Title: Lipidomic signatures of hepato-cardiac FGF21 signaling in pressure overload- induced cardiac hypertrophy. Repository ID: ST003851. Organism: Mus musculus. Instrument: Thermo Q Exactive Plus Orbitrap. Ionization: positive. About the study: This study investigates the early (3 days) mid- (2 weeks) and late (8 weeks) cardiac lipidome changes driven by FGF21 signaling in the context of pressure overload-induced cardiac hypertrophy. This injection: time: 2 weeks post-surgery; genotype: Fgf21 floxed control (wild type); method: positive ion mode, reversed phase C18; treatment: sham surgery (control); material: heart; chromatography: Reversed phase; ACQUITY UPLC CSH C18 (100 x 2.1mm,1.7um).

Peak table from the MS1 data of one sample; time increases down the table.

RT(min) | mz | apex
7.51 | 830.5449 | 1.8e5
7.51 | 1486.0803 | 1.7e5
7.51 | 928.6520 | 1.5e5
7.51 | 394.3520 | 9.2e4
7.53 | 629.5500 | 1.2e6
7.53 | 906.6060 | 6.8e5
7.53 | 889.5799 | 3.0e5
7.53 | 867.6592 | 2.6e5
7.53 | 438.3782 | 1.6e5
7.53 | 195.1223 | 1.5e5
7.53 | 388.2533 | 1.3e5
7.53 | 700.5270 | 1.2e5
7.53 | 824.6157 | 1.0e5
7.53 | 906.5830 | 1.0e5
7.53 | 868.6424 | 1.0e5
7.53 | 757.5581 | 8.8e4
7.55 | 811.5907 | 7.9e5
7.55 | 744.5545 | 6.7e5
7.55 | 625.5187 | 5.9e5
7.55 | 853.6410 | 4.3e5
7.55 | 424.4868 | 2.2e5
7.55 | 175.1227 | 1.2e5
7.55 | 807.6333 | 9.5e4
7.55 | 909.6689 | 8.5e4
7.56 | 167.1540 | 9.1e5
7.56 | 788.5216 | 6.2e5
7.56 | 776.5587 | 3.8e5
7.56 | 346.3096 | 1.6e5
7.56 | 552.4618 | 1.4e5
7.56 | 290.1591 | 8.7e4
7.56 | 856.5812 | 8.0e4
7.59 | 1482.0505 | 6.9e5
7.59 | 736.5278 | 2.5e5
7.59 | 487.5058 | 8.3e4
7.61 | 169.1696 | 8.0e5
7.61 | 738.5043 | 2.7e5
7.61 | 779.0682 | 1.6e5
7.61 | 605.5407 | 1.4e5
7.61 | 242.2837 | 1.2e5
7.61 | 704.5590 | 1.1e5
